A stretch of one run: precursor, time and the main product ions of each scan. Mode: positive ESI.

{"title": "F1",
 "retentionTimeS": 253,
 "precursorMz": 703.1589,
 "mz_values": [150.9666,181.0860,245.1714,301.1908,323.1213,333.1642,357.1996,369.2760,370.2045,376.4633,386.7127,387.1825,389.0619,391.0579,391.2163,407.0554,408.0614,409.0550,410.0585,444.1676,446.1483,492.3008,536.0657,545.6956,599.0749,636.2106,662.2108,703.1603],
 "intensity_values": [6,6,8,11,6,8,11,7,6,6,8,8,6,12,8,100,15,26,10,7,8,7,7,8,6,9,6,9]}

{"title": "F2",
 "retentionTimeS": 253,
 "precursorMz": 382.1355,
 "mz_values": [104.0692,137.0634,149.0571,167.1421,170.0117,227.0921,228.1093,238.1508,275.0146,277.1421,279.0591,295.1966,317.0701,357.2376,358.0660,361.0301,367.3255,379.9621,380.2076,382.1375],
 "intensity_values": [17,11,15,15,13,13,15,10,11,9,13,10,10,11,17,13,10,10,12,100]}

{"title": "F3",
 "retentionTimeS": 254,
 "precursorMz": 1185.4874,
 "mz_values": [173.0980,311.1979,337.1046,389.1880,465.1455,518.3454,528.9097,541.6498,556.3257,560.1614,647.2686,687.2644,709.4220,725.2045,767.3450,885.3706,973.4221,975.7571,1020.9807,1065.4542,1075.4305,1125.4880,1126.4884,1150.8097,1163.0292,1182.8708,1183.1552,1185.4862],
 "intensity_values": [5,5,5,5,5,5,10,6,7,5,6,5,6,5,5,7,6,5,5,10,6,14,11,6,9,8,7,100]}

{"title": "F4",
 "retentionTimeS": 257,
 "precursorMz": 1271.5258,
 "mz_values": [145.0637,209.1335,389.2502,405.1056,513.6551,517.2874,650.3826,658.9959,759.4890,781.4039,845.1196,875.1136,931.2990,931.7953,962.3700,972.3215,1018.0934,1069.2896,1085.0851,1091.4651,1092.4865,1113.8556,1151.4966,1199.7883,1211.5171,1212.4877,1267.6008,1271.5305],
 "intensity_values": [7,7,6,7,7,9,6,9,7,8,7,7,7,6,7,7,10,6,7,6,14,7,13,9,9,10,7,100]}

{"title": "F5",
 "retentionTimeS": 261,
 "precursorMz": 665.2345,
 "mz_values": [337.1060,338.1086,351.1215,352.1235,663.4290],
 "intensity_values": [100,16,93,21,5]}

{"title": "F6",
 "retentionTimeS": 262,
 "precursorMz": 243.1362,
 "mz_values": [116.0006,183.0859,198.1539,211.1182,213.0926,225.1175,243.1349],
 "intensity_values": [6,6,7,9,7,9,100]}

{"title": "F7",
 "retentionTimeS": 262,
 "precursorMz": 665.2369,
 "mz_values": [295.0705,337.1052,337.2802,338.1052,349.1615,351.1182,352.1236,371.2034,473.0469,492.2256,504.3451,566.6774,568.5195,615.0861,653.0672,662.9017,663.4339],
 "intensity_values": [5,100,4,13,5,97,30,4,4,4,6,6,5,4,5,6,14]}

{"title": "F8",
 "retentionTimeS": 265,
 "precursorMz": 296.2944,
 "mz_values": [85.0398,105.0298,121.1003,135.1074,149.1312,157.0997,158.9710,167.1065,177.0983,185.0519,205.9549,209.1517,217.1956,231.2124,235.1356,277.1158,277.2117,279.1952,279.2276,296.2935],
 "intensity_values": [5,7,7,10,6,6,7,6,7,6,7,5,5,7,5,10,23,7,5,100]}

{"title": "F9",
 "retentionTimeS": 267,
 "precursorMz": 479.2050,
 "mz_values": [120.9422,124.0156,135.1157,157.0853,163.0981,167.0663,207.1433,209.1429,211.1660,293.2037,299.0675,321.1682,339.2794,343.1508,347.1400,361.1979,374.3254,383.1620,396.1872,399.1561,399.1895,421.1068,421.2123,441.7118,443.2294,476.2914,477.2646,479.2021],
 "intensity_values": [5,6,7,7,8,6,10,8,6,6,7,7,15,5,7,5,5,6,6,5,5,5,5,6,6,8,5,100]}

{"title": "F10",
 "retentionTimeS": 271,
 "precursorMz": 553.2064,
 "mz_values": [144.0860,146.0945,149.0599,150.0433,166.0886,168.1057,175.0986,191.1080,191.1337,193.0894,210.1499,217.2011,227.1278,330.7428,331.8185,333.0989,334.0941,365.1966,394.3367,493.2423,515.7606,519.4316,537.3463,550.3211,551.3196,551.3656,551.6470,553.2064],
 "intensity_values": [3,3,9,2,2,3,3,2,2,5,3,2,2,2,2,12,4,3,2,3,3,2,3,3,5,4,8,100]}

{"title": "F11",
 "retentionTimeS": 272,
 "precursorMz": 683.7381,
 "mz_values": [141.0517,144.0764,166.0936,177.1128,188.0994,263.1465,272.8203,295.1972,296.9973,307.8533,337.1060,337.2018,338.1091,339.1138,355.2088,365.1350,366.1385,367.1443,377.2372,382.1855,593.6808,659.3631,680.4613,681.4021,681.4332,681.7498,682.0820,683.7329],
 "intensity_values": [5,6,8,14,7,8,6,6,5,5,11,8,20,8,6,47,70,9,6,6,6,6,14,7,11,15,16,100]}

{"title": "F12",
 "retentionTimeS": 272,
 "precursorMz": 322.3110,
 "mz_values": [99.0773,153.1609,168.9744,171.0258,175.1105,218.0373,257.0834,268.1415,277.1792,303.2218,320.2305,320.6880,322.3070],
 "intensity_values": [13,15,12,18,13,12,25,10,12,26,15,10,100]}

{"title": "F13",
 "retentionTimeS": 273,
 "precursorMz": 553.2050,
 "mz_values": [85.0941,106.0481,133.0869,147.0783,175.0941,178.1649,188.1007,199.0939,199.1268,216.1054,221.1360,281.1725,291.2288,333.0952,333.2190,362.1212,373.1870,375.2475,388.3056,389.3165,431.1664,432.1550,487.3533,550.3152,551.3229,551.5730,551.6503,553.2039],
 "intensity_values": [1,3,2,1,2,1,1,2,2,2,2,1,2,8,1,2,1,1,3,2,4,2,1,3,26,2,13,100]}

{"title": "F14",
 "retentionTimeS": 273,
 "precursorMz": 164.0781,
 "mz_values": [105.0309,106.0360,164.0783],
 "intensity_values": [100,9,33]}

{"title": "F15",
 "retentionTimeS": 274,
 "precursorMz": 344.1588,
 "mz_values": [105.0312,163.0748,164.0784],
 "intensity_values": [13,100,10]}

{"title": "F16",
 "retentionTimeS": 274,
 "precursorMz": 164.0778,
 "mz_values": [105.0314,106.0342,164.0776],
 "intensity_values": [100,15,48]}

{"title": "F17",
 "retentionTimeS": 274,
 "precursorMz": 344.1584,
 "mz_values": [105.0308,163.0749,164.0786],
 "intensity_values": [14,100,11]}

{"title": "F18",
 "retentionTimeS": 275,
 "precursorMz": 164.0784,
 "mz_values": [105.0308,106.0342,164.0782],
 "intensity_values": [100,9,40]}

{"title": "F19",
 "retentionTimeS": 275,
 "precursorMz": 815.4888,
 "mz_values": [87.0419,89.0589,131.0689,133.0690,133.0852,144.0801,146.0911,155.0998,175.0974,177.1113,243.1492,247.2088,248.2094,254.1514,265.1668,291.2325,309.1947,365.1353,471.1338,475.6768,573.3417,804.4836,805.5011,811.5358,812.4794,813.0084,813.5078,815.4865],
 "intensity_values": [1,4,1,2,6,2,2,1,2,3,2,2,1,1,1,5,1,2,1,1,1,1,1,3,5,16,18,100]}

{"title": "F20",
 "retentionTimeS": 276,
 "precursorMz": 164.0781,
 "mz_values": [105.0311,106.0345,164.0777],
 "intensity_values": [100,11,32]}

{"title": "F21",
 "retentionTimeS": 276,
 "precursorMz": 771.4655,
 "mz_values": [89.0558,131.0683,133.0847,144.0749,155.0976,175.0973,177.1110,199.1275,210.1164,221.1398,243.1542,247.2055,265.1626,291.2299,335.2539,365.1371,427.1037,428.1144,433.0517,445.1177,451.2308,738.9534,760.4637,760.9683,768.4447,768.9849,769.4833,771.4591],
 "intensity_values": [3,2,7,2,2,1,7,2,2,3,2,3,1,3,2,3,5,2,1,2,3,1,2,1,3,15,11,100]}

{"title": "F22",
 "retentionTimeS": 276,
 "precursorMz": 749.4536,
 "mz_values": [89.0559,102.0659,121.0641,133.0842,155.0965,165.0916,166.0867,177.1118,188.1030,199.1243,210.1160,221.1393,243.1509,247.2098,265.1611,291.2318,311.2021,335.2628,365.1366,407.2042,451.2371,707.2999,738.9646,739.4613,746.4402,746.9661,747.4685,749.4476],
 "intensity_values": [6,1,1,7,2,2,2,5,3,1,2,3,2,2,3,3,1,1,1,1,1,1,1,1,3,16,13,100]}

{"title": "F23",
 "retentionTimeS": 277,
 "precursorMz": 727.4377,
 "mz_values": [89.0576,131.0678,133.0847,144.0767,155.0982,165.0867,166.0927,177.1126,188.1052,199.1251,221.1395,243.1481,247.2116,265.1665,287.1768,291.2355,335.2620,365.1325,381.1141,382.1198,716.4434,724.4260,724.9547,725.3301,725.4592,727.4344],
 "intensity_values": [3,1,6,1,1,1,1,3,1,1,3,2,1,2,1,2,1,1,1,1,2,3,19,1,14,100]}

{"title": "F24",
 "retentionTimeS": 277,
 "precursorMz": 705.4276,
 "mz_values": [365.1371,366.1401,705.4205],
 "intensity_values": [100,18,11]}

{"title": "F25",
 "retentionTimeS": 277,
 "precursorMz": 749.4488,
 "mz_values": [85.0980,87.0401,89.0565,122.0670,133.0850,144.0730,147.0881,177.1108,188.1033,199.1266,209.1163,221.1445,243.1516,247.2024,265.1737,291.2319,292.2399,311.2013,335.2616,365.1395,407.2009,451.2180,707.2654,738.4656,746.4424,746.9705,747.4656,749.4483],
 "intensity_values": [1,1,4,1,6,2,1,4,1,2,1,1,1,3,1,5,1,1,2,1,1,1,1,1,1,11,11,100]}

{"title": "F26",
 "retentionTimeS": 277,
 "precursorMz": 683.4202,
 "mz_values": [80.0501,89.0569,102.0653,131.0687,133.0847,155.0996,166.0917,177.1116,199.1265,210.1177,219.1237,221.1403,243.1519,247.2072,265.1626,271.1589,291.2303,337.1064,338.1105,365.1393,366.1415,367.1431,672.4169,672.9250,680.3555,680.4003,680.9299,681.4360],
 "intensity_values": [12,31,10,12,68,11,10,48,10,12,10,26,14,11,11,10,25,20,22,73,97,10,10,10,11,29,100,58]}

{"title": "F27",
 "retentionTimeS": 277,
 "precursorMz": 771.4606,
 "mz_values": [89.0574,113.0585,117.0875,121.0610,124.0800,127.1451,133.0837,144.0703,166.0962,177.1137,188.1031,221.1373,243.1519,247.2070,291.2260,309.1832,334.2152,365.1348,386.2170,427.1102,675.8792,738.9656,760.4713,760.9834,768.4382,768.9790,769.4839,771.4594],
 "intensity_values": [2,2,2,2,2,1,4,2,3,6,2,4,2,2,3,1,2,3,1,2,2,3,3,2,2,18,20,100]}

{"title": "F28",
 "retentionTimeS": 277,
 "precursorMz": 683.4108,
 "mz_values": [89.0569,131.0691,133.0844,144.0777,165.0893,166.0895,177.1122,188.1079,199.1250,210.1172,221.1394,232.1291,243.1514,247.2066,265.1681,291.2332,337.1022,338.1091,365.1378,366.1404,367.1435,672.4165,672.9165,673.4176,680.3970,680.9285,681.4329,683.4091],
 "intensity_values": [3,1,5,1,1,1,4,1,2,1,1,1,1,1,2,2,2,2,6,7,1,4,1,1,2,12,9,100]}

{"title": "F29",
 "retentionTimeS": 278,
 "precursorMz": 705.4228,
 "mz_values": [365.1375,366.1401,702.9401,703.4451,705.4217],
 "intensity_values": [100,17,9,10,97]}

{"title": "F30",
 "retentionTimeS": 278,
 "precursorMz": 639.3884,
 "mz_values": [89.0566,121.0624,127.1474,133.0853,144.0770,155.0986,166.0909,177.1118,199.1271,209.1201,210.1136,221.1419,232.1331,243.1533,247.2106,248.2105,291.2330,292.2360,337.2057,339.1578,407.1999,451.2267,628.8923,629.3913,636.3745,636.9020,637.4064,639.3818],
 "intensity_values": [3,1,1,7,1,2,2,4,2,1,1,2,1,1,2,1,3,1,1,2,1,1,1,1,2,6,6,100]}

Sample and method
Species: Homo sapiens
Mass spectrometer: maXis
Study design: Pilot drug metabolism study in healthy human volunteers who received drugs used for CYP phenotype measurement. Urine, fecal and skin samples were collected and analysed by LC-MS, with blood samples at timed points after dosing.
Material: feces
Clinical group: healthy
Study: DrugMetabolism
